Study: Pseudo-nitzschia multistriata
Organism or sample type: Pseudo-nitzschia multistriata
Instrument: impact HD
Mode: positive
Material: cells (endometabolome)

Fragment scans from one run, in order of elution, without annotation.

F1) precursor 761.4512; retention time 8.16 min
	102.0920=6.0
	184.0515=10.3
	311.1294=3.1
	325.2240=21.6
	495.2512=3.6
	535.4319=100.0
	536.4353=27.5
	537.4400=5.0
	551.2449=11.8
	552.2470=3.4
	577.4453=3.2
	607.3914=6.1
	608.3947=3.3
	761.4482=10.1

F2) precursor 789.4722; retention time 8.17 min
	123.0112=6.6
	124.0559=26.8
	127.0940=9.9
	130.1301=4.3
	166.0731=4.4
	176.9647=5.2
	182.0673=5.2
	194.9803=100.0
	237.0902=4.5
	351.2388=8.8
	439.1917=6.8
	461.2198=4.7
	495.2664=7.9
	551.3274=29.7
	552.3268=6.5
	561.4456=87.2
	562.4518=25.1
	563.4556=7.6
	595.4614=6.7
	596.4726=6.6
	607.3956=7.9
	608.3902=7.6
	617.4571=17.3
	618.4567=7.5
	663.4490=6.2
	786.4445=8.9
	787.4785=12.4
	789.4717=9.6

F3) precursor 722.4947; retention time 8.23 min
	329.1479=3.1
	363.1640=3.3
	439.1966=18.5
	440.2005=3.3
	495.2625=100.0
	496.2641=24.7
	497.2661=6.8
	547.4666=4.3
	549.4913=7.0
	550.5043=5.4
	551.3255=89.6
	552.3290=32.3
	553.3234=7.8
	607.3897=66.9
	608.3954=34.2
	609.4045=5.4
	663.4525=28.5
	664.4601=22.2
	685.4392=38.2
	686.4447=14.4

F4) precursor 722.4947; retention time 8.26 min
	184.0479=4.4
	425.2029=3.6
	439.1954=25.3
	440.2016=7.9
	495.2614=99.7
	496.2659=25.0
	497.2675=7.3
	498.2632=4.0
	549.4886=6.3
	550.4830=3.5
	551.3259=100.0
	552.3311=31.2
	553.3373=6.3
	607.3914=73.9
	607.4765=3.2
	608.3950=25.1
	609.4055=3.6
	663.4563=36.9
	664.4653=12.0
	665.4619=5.0
	685.4373=46.5
	686.4390=4.7

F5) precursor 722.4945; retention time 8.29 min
	237.0919=5.8
	311.2459=3.8
	363.1610=4.3
	439.1947=27.1
	440.2145=3.7
	453.2017=3.5
	495.2619=100.0
	496.2682=26.9
	497.2715=6.2
	549.4871=15.4
	551.3259=91.2
	552.3265=44.9
	553.3411=3.6
	607.3909=87.3
	608.3937=32.6
	609.3913=8.5
	663.4541=49.1
	664.4595=22.2
	665.4609=5.0
	685.4369=57.5
	686.4449=4.4

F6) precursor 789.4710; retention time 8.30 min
	105.0344=6.6
	122.0644=11.2
	124.0564=23.4
	125.0603=6.0
	127.0917=7.8
	184.0479=13.2
	194.9790=84.3
	248.9848=6.1
	311.2435=10.1
	325.2208=9.8
	351.2391=6.3
	479.2075=10.7
	487.2288=6.1
	495.2623=14.8
	496.2626=8.2
	551.3325=8.7
	552.3279=9.2
	561.4478=100.0
	562.4479=42.3
	563.4542=12.1
	596.4681=5.8
	607.3885=11.6
	608.3964=8.5
	617.4523=21.3
	618.4532=11.1
	663.4553=12.0
	787.4625=11.6
	789.4764=14.0

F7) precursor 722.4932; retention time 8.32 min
	123.0086=3.5
	195.0812=3.1
	209.0614=3.2
	237.0912=3.2
	281.0885=4.7
	354.1901=3.6
	383.1368=3.9
	439.1947=14.7
	440.1963=5.7
	495.2633=84.8
	496.2653=28.1
	497.2573=5.2
	549.4831=9.0
	551.3255=100.0
	552.3299=21.5
	553.3363=6.9
	607.3911=61.1
	608.3936=37.6
	609.3876=3.7
	663.4542=34.3
	664.4547=13.6
	665.4686=4.1
	685.4398=52.4
	686.4277=8.9

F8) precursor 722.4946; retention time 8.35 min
	165.0666=4.5
	166.0759=3.0
	184.0463=5.8
	197.0618=3.2
	237.0957=3.5
	353.1511=3.8
	439.1955=16.9
	440.1991=5.3
	495.2632=92.5
	496.2654=29.3
	497.2724=5.2
	547.4633=3.4
	549.4810=4.9
	551.3253=100.0
	552.3342=34.0
	553.3385=5.5
	607.3921=58.6
	608.3931=40.6
	663.4596=32.6
	664.4523=18.7
	665.4583=4.1
	685.4383=58.0
	686.4408=9.2

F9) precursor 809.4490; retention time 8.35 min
	150.0603=5.0
	313.2649=4.6
	351.1719=4.7
	555.2198=14.4
	556.2165=9.9
	579.2935=4.7
	581.2346=6.7
	582.2445=4.2
	583.4360=6.3
	584.4399=6.1
	585.4607=4.4
	586.4645=5.4
	587.4664=10.2
	608.3967=4.4
	807.4356=7.3
	809.4511=100.0

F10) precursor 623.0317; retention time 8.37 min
	267.9263=4.3
	287.9355=6.9
	289.9271=8.0
	290.9132=12.6
	291.9286=9.3
	329.9464=5.6
	331.9399=6.8
	333.9405=5.2
	349.9542=5.8
	351.9512=8.7
	352.9364=7.5
	393.9660=36.6
	411.9740=5.8
	413.9705=18.3
	415.9615=11.8
	455.9821=22.7
	457.9796=5.5
	475.9864=38.9
	477.9838=46.1
	478.9827=6.9
	540.0025=99.6
	541.0060=21.1
	558.0164=44.7
	559.0134=6.1
	623.0336=100.0

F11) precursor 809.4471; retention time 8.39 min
	184.0496=11.0
	194.9821=5.0
	197.0554=10.4
	198.9554=4.6
	270.9697=7.1
	463.2946=5.4
	555.2161=10.8
	581.2390=24.2
	582.2332=4.8
	583.2272=5.7
	583.4371=7.7
	585.4482=16.9
	586.4457=6.5
	587.4603=15.2
	588.4553=5.0
	807.4297=9.8
	809.4482=100.0

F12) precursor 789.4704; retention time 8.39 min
	123.0693=4.7
	124.0562=38.0
	125.0418=5.7
	194.9804=100.0
	195.9825=11.0
	248.9807=5.7
	311.2405=5.6
	325.2198=7.8
	351.2445=14.8
	432.2059=4.7
	461.2074=6.4
	479.2216=4.7
	487.2368=5.8
	495.2623=11.6
	497.2708=5.1
	551.3253=13.8
	552.3298=10.6
	561.4501=62.2
	562.4521=26.5
	563.4648=7.3
	607.3895=19.6
	608.3943=5.5
	617.4528=22.1
	618.4576=7.1
	663.4574=9.1
	786.4337=5.6
	787.4655=11.4
	789.4686=12.1

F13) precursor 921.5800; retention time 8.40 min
	479.2348=9.8
	523.2288=12.6
	524.2383=15.6
	525.2487=9.9
	539.2572=17.9
	566.2477=11.7
	567.2562=30.9
	568.2560=9.2
	582.2504=31.7
	583.2542=79.9
	584.2538=47.6
	598.2785=63.4
	599.2842=98.2
	600.2898=38.2
	607.2540=14.8
	610.2430=51.8
	611.2488=100.0
	612.2491=18.2
	642.2675=24.0
	643.2724=29.0
	644.2762=11.4
	861.5597=33.5
	862.5592=26.9
	877.5854=24.5
	878.5978=16.4
	889.5563=42.7
	890.5602=18.4
	921.5802=20.8

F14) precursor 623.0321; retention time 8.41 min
	247.9144=4.5
	248.9601=4.5
	269.9197=5.8
	289.9257=5.6
	289.9927=4.5
	291.9256=6.2
	331.9433=10.1
	349.9587=6.6
	351.9487=6.4
	373.9519=5.1
	393.9607=22.4
	395.9501=4.4
	413.9733=10.5
	415.9692=14.3
	433.9761=6.3
	455.9839=16.5
	457.9765=4.5
	475.9894=32.9
	477.9827=36.8
	478.9879=6.4
	540.0023=100.0
	541.0071=13.8
	558.0115=36.4
	621.3913=4.7
	623.0306=99.1

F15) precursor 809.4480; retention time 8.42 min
	184.0478=4.9
	185.0542=3.6
	270.9721=5.9
	309.1495=4.3
	555.2156=11.1
	556.2250=7.4
	581.2311=8.3
	582.2465=4.0
	585.4443=4.9
	587.4607=9.8
	807.4302=6.3
	809.4518=100.0

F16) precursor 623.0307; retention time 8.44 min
	245.9191=3.4
	269.9171=4.7
	289.9294=8.9
	290.9132=4.0
	309.9411=5.1
	311.9365=5.1
	331.9401=10.8
	333.9374=3.3
	351.9463=11.1
	352.0145=3.5
	352.9374=3.5
	353.9446=5.0
	393.9610=19.8
	413.9753=13.1
	415.9618=13.7
	455.9830=20.9
	475.9909=22.3
	477.9825=41.5
	478.9838=5.6
	494.0007=4.7
	540.0054=100.0
	541.0048=12.2
	558.0163=36.6
	623.0302=83.4

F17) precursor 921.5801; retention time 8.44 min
	523.2343=22.1
	539.2621=8.3
	556.2733=7.6
	565.2390=9.0
	567.2568=20.2
	582.2496=25.5
	583.2542=100.0
	584.2557=28.7
	598.2770=43.4
	599.2858=84.2
	600.2946=31.7
	607.2596=10.3
	609.2341=9.4
	610.2453=32.9
	611.2480=49.8
	612.2556=16.3
	642.2674=23.9
	643.2711=29.1
	644.2709=8.3
	861.5721=18.6
	862.5731=13.2
	863.5673=10.2
	877.5944=40.6
	878.6017=7.8
	889.5479=22.0
	890.5529=18.7
	919.5568=7.1
	921.5767=20.0

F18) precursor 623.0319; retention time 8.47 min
	125.9617=4.0
	245.9176=4.8
	247.9152=5.4
	269.9207=4.6
	287.9339=3.3
	289.9279=8.2
	309.9426=3.9
	331.9454=7.3
	333.9406=4.2
	349.9597=3.2
	351.9465=9.0
	352.9346=3.9
	393.9613=18.7
	411.9682=3.6
	413.9690=12.0
	415.9641=20.3
	455.9797=15.9
	457.9801=4.8
	475.9886=21.4
	476.9907=3.2
	477.9840=31.9
	478.9887=3.2
	496.0028=4.0
	540.0056=74.5
	541.0052=11.0
	558.0167=32.5
	559.0197=6.6
	623.0327=100.0

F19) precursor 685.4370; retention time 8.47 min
	123.0106=4.8
	135.0882=3.3
	195.0713=3.8
	211.0690=3.4
	311.1375=3.7
	324.1421=3.0
	367.1642=3.5
	683.4293=4.1
	685.4408=100.0

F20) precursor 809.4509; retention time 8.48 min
	165.0199=3.5
	184.0479=8.7
	198.9496=6.3
	215.0822=3.1
	309.2350=3.2
	555.2155=17.0
	581.2253=7.2
	582.2458=7.8
	583.2225=3.9
	583.4335=7.3
	585.4489=8.5
	587.4640=11.2
	588.4623=4.5
	589.4900=4.2
	809.4501=100.0

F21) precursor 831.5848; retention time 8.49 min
	166.0699=12.9
	184.0501=6.2
	237.0895=6.7
	285.2257=6.2
	499.2474=6.1
	552.2762=42.9
	553.2765=91.0
	554.2809=26.4
	583.1815=8.5
	583.2423=5.2
	831.5817=100.0

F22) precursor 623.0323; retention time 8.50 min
	269.9215=4.3
	287.9325=3.7
	289.9244=4.7
	290.9104=4.9
	291.9249=6.8
	309.9378=5.3
	331.9417=13.6
	336.9352=5.6
	349.9482=6.3
	351.9486=5.6
	353.9482=4.9
	391.9673=5.3
	393.9606=18.4
	411.9803=4.0
	413.9713=10.7
	415.9655=9.6
	455.9799=13.0
	457.9825=10.8
	475.9909=20.9
	477.9849=34.3
	478.9872=4.1
	540.0028=89.2
	541.0039=11.9
	558.0161=35.8
	559.0116=4.9
	623.0316=100.0

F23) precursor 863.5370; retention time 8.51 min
	285.2314=3.5
	450.1979=4.2
	453.2206=7.8
	481.2206=20.3
	482.2217=4.1
	496.2073=22.2
	497.2124=13.9
	498.2199=24.8
	499.2168=10.6
	511.1977=4.0
	512.1940=4.0
	524.1996=10.4
	525.1401=3.2
	525.2104=33.5
	526.2178=11.7
	567.2084=5.6
	568.2149=3.0
	583.1990=3.0
	584.2279=25.6
	585.2307=100.0
	586.2380=42.4
	587.2530=5.5
	776.5266=6.0
	783.4390=5.7
	861.4725=4.9
	863.5305=17.8

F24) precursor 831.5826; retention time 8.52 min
	165.0907=6.1
	166.0725=10.3
	184.0526=5.5
	270.9723=6.6
	374.9792=4.7
	441.2070=5.1
	552.2739=57.7
	553.2770=100.0
	554.2806=31.9
	577.2018=6.8
	579.2318=4.5
	831.5829=95.8

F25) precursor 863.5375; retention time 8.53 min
	251.1147=3.5
	450.1925=3.3
	451.2156=3.3
	452.2104=3.3
	453.2182=8.1
	481.2207=14.4
	482.2202=4.9
	496.2064=23.1
	497.2149=11.9
	498.2216=32.5
	499.2232=6.1
	511.1965=5.6
	512.2072=3.4
	524.2027=7.9
	525.2119=26.4
	526.2126=9.5
	584.2272=25.1
	585.2333=100.0
	586.2365=30.8
	587.2401=3.9
	776.5334=5.6
	783.4305=8.6
	863.5367=12.7

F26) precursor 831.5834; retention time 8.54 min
	166.0739=5.7
	170.0908=3.9
	184.0492=3.6
	197.0913=3.1
	285.2275=7.9
	374.9714=3.2
	552.2697=19.1
	553.2761=84.3
	554.2805=22.0
	555.2913=3.6
	812.3906=3.8
	831.5846=100.0

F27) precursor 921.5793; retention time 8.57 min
	480.2447=8.3
	507.2329=9.2
	511.2659=8.9
	523.2344=17.3
	539.2622=11.4
	541.2404=9.0
	567.2485=13.3
	582.2463=26.9
	583.2544=93.3
	584.2620=38.8
	598.2778=44.2
	599.2843=100.0
	600.2909=40.3
	610.2430=44.7
	611.2474=40.7
	612.2487=28.5
	642.2643=9.3
	643.2726=24.5
	834.5718=8.1
	846.5659=8.4
	861.5597=22.9
	862.5770=7.7
	877.5841=23.5
	878.5908=14.1
	879.5928=7.0
	889.5497=25.8
	890.5512=15.4
	921.5809=18.5

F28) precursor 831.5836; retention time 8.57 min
	111.0849=3.5
	166.0716=12.9
	184.0503=10.0
	185.0480=3.7
	283.0029=3.1
	552.2740=29.0
	553.2775=79.0
	554.2798=28.1
	555.2878=7.0
	577.1998=3.0
	579.2165=3.4
	583.1958=2.9
	831.5838=100.0

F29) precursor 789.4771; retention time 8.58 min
	124.0569=39.8
	127.0927=12.7
	184.0479=7.7
	194.9800=100.0
	230.9738=9.5
	248.9858=8.2
	313.2697=7.0
	325.2232=9.2
	353.2523=7.4
	479.2130=8.2
	495.2635=31.7
	496.2597=7.1
	551.3298=45.0
	552.3333=17.0
	561.4473=80.4
	562.4500=34.7
	563.4620=79.2
	564.4692=35.3
	595.4688=9.5
	607.3934=34.8
	608.3947=9.8
	617.4526=7.4
	618.4688=9.9
	663.4550=23.0
	664.4592=9.6
	786.4519=8.2
	787.4622=32.9
	789.4769=26.1

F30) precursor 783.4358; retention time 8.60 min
	118.0880=1.7
	122.0638=23.4
	124.0560=17.2
	184.0492=27.6
	198.9412=1.8
	270.9691=1.7
	273.1692=3.4
	311.2504=1.8
	313.2560=1.8
	329.0093=4.2
	351.2400=2.7
	439.1960=1.9
	495.2625=8.0
	496.2663=1.7
	551.3246=13.7
	552.3392=3.4
	553.1956=1.7
	555.2192=32.5
	556.2160=7.2
	557.2142=1.8
	559.4312=4.0
	561.4489=20.9
	607.3883=14.1
	608.3980=3.9
	663.4575=7.0
	664.4540=3.8
	781.4253=2.0
	783.4327=100.0

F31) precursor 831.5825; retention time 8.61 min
	124.0532=4.3
	166.0704=12.9
	184.0508=22.0
	285.2314=5.3
	521.2501=3.2
	552.2699=35.9
	553.2789=64.9
	554.2806=33.1
	555.2874=7.1
	567.1708=3.6
	581.2263=5.3
	583.2547=4.2
	609.4445=3.3
	831.5785=100.0

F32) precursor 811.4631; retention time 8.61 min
	123.0511=2.7
	152.0469=3.5
	184.0495=4.6
	270.9741=7.1
	299.2444=3.4
	301.1956=4.5
	311.2417=4.9
	351.2319=6.0
	353.2550=5.3
	509.4624=4.0
	555.2182=23.1
	556.2181=7.6
	557.2264=3.0
	577.2578=7.3
	581.2308=6.5
	582.2510=3.2
	583.2484=20.8
	584.2503=3.0
	584.4316=2.7
	585.4476=10.7
	586.4473=2.8
	587.4688=22.5
	588.4719=3.4
	589.4784=36.8
	590.4856=7.4
	808.4166=3.6
	809.4512=78.4
	811.4623=100.0

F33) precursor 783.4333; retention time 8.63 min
	122.0641=22.5
	123.0651=2.7
	124.0558=22.1
	125.0593=3.5
	184.0494=35.4
	185.0536=3.3
	194.9775=1.8
	197.0537=1.9
	270.9709=2.9
	271.9712=2.7
	273.1631=2.3
	329.0211=4.2
	495.2617=9.3
	496.2597=3.3
	551.3275=14.0
	552.3341=3.1
	555.2184=36.8
	556.2198=11.0
	557.2224=4.2
	561.4448=12.4
	562.4420=2.8
	577.4157=1.8
	607.3951=12.2
	608.3954=3.6
	663.4557=5.1
	664.4644=3.5
	780.4742=1.7
	783.4343=100.0

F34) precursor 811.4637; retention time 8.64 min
	184.0490=4.5
	194.9772=2.6
	198.9514=2.8
	230.9760=4.4
	270.9724=3.6
	311.2485=3.2
	313.2646=3.0
	329.0186=6.6
	351.2424=6.7
	354.2591=2.9
	555.2170=20.5
	556.2208=6.6
	557.2204=3.1
	579.2877=2.6
	581.2418=8.5
	582.2821=3.1
	583.2540=18.5
	583.4438=3.7
	584.2535=4.8
	584.4421=3.2
	585.4473=10.2
	587.4623=16.5
	588.4611=9.6
	589.4810=35.7
	590.4771=4.7
	808.4303=3.0
	809.4508=63.5
	811.4652=100.0

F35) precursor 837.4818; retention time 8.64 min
	184.0480=3.3
	194.9758=2.7
	285.2354=2.7
	553.2758=2.4
	567.1718=2.4
	579.2259=4.5
	581.2362=16.2
	582.2429=4.9
	583.2450=10.3
	584.2620=2.6
	609.4484=3.6
	610.4567=2.5
	621.2221=2.5
	834.4336=2.7
	835.4663=20.9
	837.4804=100.0

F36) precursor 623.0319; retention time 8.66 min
	204.9526=3.8
	245.9204=3.7
	247.9151=4.0
	287.9326=5.1
	289.9281=7.7
	290.9151=4.0
	291.9259=4.1
	311.9341=4.4
	329.9461=5.1
	331.9419=12.6
	351.9498=8.3
	353.9454=5.2
	373.9523=4.0
	393.9618=28.6
	395.9537=3.5
	413.9687=15.9
	415.9630=15.8
	455.9803=19.7
	457.9751=6.8
	475.9885=22.4
	477.9839=40.2
	478.9850=5.3
	540.0035=96.1
	541.0054=11.8
	558.0147=31.7
	559.0199=5.6
	623.0319=100.0

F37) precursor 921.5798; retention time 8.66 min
	523.2307=15.9
	539.2642=11.8
	566.2518=11.9
	567.2612=23.4
	582.2468=34.2
	583.2542=78.9
	584.2609=34.7
	585.2587=12.6
	598.2769=46.0
	599.2849=100.0
	600.2877=18.4
	610.2418=28.1
	611.2458=55.5
	612.2471=20.1
	642.2689=18.2
	643.2747=22.2
	644.2719=10.7
	678.6255=8.9
	696.6286=18.8
	697.6376=9.1
	698.6360=7.6
	861.5580=27.5
	862.5610=12.1
	877.5932=34.3
	878.5867=11.4
	889.5602=21.9
	890.5588=13.1
	921.5805=28.9

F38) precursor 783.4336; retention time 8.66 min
	118.0899=2.3
	122.0646=16.8
	124.0563=8.7
	124.9701=2.4
	184.0499=43.6
	185.0541=3.0
	194.9794=1.8
	270.9719=3.9
	273.1640=2.8
	325.2249=1.6
	329.0174=3.1
	351.2385=2.1
	439.1952=1.4
	495.2617=4.2
	496.2648=1.5
	551.3268=6.6
	555.2198=26.2
	556.2213=6.0
	557.2200=4.0
	557.4126=2.6
	561.4462=8.3
	607.3892=4.4
	608.3992=2.2
	663.4589=2.9
	664.4711=1.6
	780.5700=1.9
	783.4333=100.0

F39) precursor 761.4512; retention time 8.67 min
	102.0963=3.5
	181.1000=4.0
	184.0494=48.2
	194.9823=5.1
	285.2252=3.7
	325.2225=23.2
	535.4300=100.0
	536.4357=38.4
	537.4325=6.1
	551.2477=6.3
	761.4480=13.3

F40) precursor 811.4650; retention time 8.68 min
	181.0591=2.3
	184.0505=2.7
	198.9525=5.7
	270.9696=2.6
	329.0141=2.7
	351.2439=2.5
	555.2200=18.2
	556.2245=7.3
	581.2421=3.3
	583.2525=14.6
	583.4269=1.9
	584.2568=2.5
	585.4455=2.6
	587.4659=4.5
	588.4715=1.8
	589.4856=7.3
	590.4852=2.2
	809.4518=56.1
	811.4659=100.0

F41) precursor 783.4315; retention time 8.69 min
	86.0596=2.1
	118.0900=5.5
	122.0646=9.9
	124.0549=5.3
	146.9531=1.2
	184.0497=24.4
	185.0515=2.1
	230.9754=1.1
	270.9681=2.5
	273.1627=2.6
	325.2233=1.2
	329.0150=4.2
	495.2565=1.1
	555.2173=34.3
	556.2193=11.0
	557.2194=1.6
	561.4396=3.1
	780.4456=1.2
	780.5475=1.3
	781.4368=1.3
	783.4318=100.0

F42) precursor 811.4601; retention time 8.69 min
	146.9508=3.5
	194.9761=2.2
	198.9513=12.7
	270.9702=3.3
	299.1917=2.7
	329.0151=4.8
	555.2201=16.2
	556.2236=4.3
	581.2319=7.9
	583.2431=9.4
	583.4258=2.2
	584.2518=1.8
	587.4612=3.9
	589.4747=3.5
	808.4351=2.4
	809.4471=55.0
	811.4597=100.0

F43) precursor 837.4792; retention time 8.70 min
	173.0516=5.7
	183.0377=2.8
	198.9521=2.9
	270.9686=3.5
	286.9786=3.8
	579.2186=2.5
	581.2361=10.6
	582.2388=5.3
	583.2461=16.0
	776.5219=2.5
	778.4291=2.7
	783.4286=25.5
	784.4297=7.7
	834.4459=6.2
	834.5916=2.7
	835.3724=2.7
	835.4637=24.1
	837.4765=100.0

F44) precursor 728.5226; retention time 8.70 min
	86.0591=4.2
	124.9674=4.2
	184.0492=100.0
	185.0562=3.7
	186.0530=3.2
	194.9793=14.8
	198.9520=4.9
	293.1343=3.4
	295.1041=3.7
	351.1672=3.9
	389.1414=3.6
	685.4346=90.3
	686.4380=49.8
	687.4396=12.8
	726.4702=5.5

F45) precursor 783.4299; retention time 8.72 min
	86.0586=1.8
	118.0894=4.6
	122.0627=5.0
	124.0536=1.0
	146.9541=3.4
	184.0515=1.3
	198.9508=2.3
	211.0744=1.2
	270.9684=5.4
	273.1613=3.3
	329.0133=2.8
	369.1737=1.0
	483.1768=1.2
	555.2154=31.2
	556.2198=11.2
	557.2131=2.8
	561.4448=1.9
	565.1277=1.3
	575.5076=1.0
	597.4917=1.4
	598.4825=1.8
	713.3817=1.8
	721.4756=1.4
	722.4814=1.1
	780.5519=1.3
	781.4429=2.7
	783.4297=100.0

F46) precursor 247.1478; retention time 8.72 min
	107.0270=5.9
	124.0557=100.0
	125.0591=6.4
	148.0579=27.2
	164.8956=5.7
	165.0892=11.3
	206.1181=3.3

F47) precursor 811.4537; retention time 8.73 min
	198.9524=49.1
	216.9626=3.2
	237.0905=2.4
	273.1592=2.7
	299.1744=4.2
	347.1804=2.4
	487.2338=7.1
	537.2318=2.4
	555.2153=22.4
	556.2254=4.6
	557.2120=3.4
	565.1283=2.9
	567.4245=2.8
	581.2388=7.9
	582.2370=2.3
	583.2485=9.4
	625.5126=3.6
	731.2974=2.6
	731.3622=3.5
	733.3228=7.3
	733.4404=2.4
	808.4365=4.3
	809.4438=58.4
	809.7061=2.9
	811.4540=100.0

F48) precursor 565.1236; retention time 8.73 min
	104.9600=5.6
	186.9711=4.6
	237.0922=6.6
	307.1367=5.3
	311.1255=4.7
	349.1874=5.7
	436.9671=12.3
	565.1226=100.0

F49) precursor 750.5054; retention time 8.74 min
	86.0582=6.4
	121.0703=7.2
	146.9535=100.0
	164.9677=13.7
	195.0730=7.6
	198.9505=23.2
	311.2448=5.3
	545.4550=26.5
	546.4509=25.2
	547.4581=6.1
	549.4845=8.4
	565.4140=6.7
	567.4330=69.3
	568.4387=39.4
	569.4557=9.6
	571.4694=14.9
	572.4670=5.5
	691.4296=29.3
	692.4343=22.7
	695.4659=7.7
	733.4392=5.7
	750.5107=29.0

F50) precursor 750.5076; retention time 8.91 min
	86.0592=8.0
	146.9525=16.5
	184.0497=100.0
	198.9539=6.0
	545.4609=5.8
	546.4608=8.2
	549.4896=4.7
	567.4386=18.0
	571.4567=5.5
	691.4531=10.9
	692.4251=4.7
	750.5109=18.6

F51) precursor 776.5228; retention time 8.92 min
	146.9519=10.9
	164.9710=5.8
	184.0500=100.0
	185.0542=8.0
	194.9805=4.6
	237.1966=4.9
	254.9659=4.6
	345.1384=4.5
	521.4564=4.6
	571.4640=8.6
	572.4692=4.1
	593.4538=22.3
	594.4540=6.0
	597.4922=4.8
	717.4613=4.8
	718.4306=5.0
	776.5218=14.9
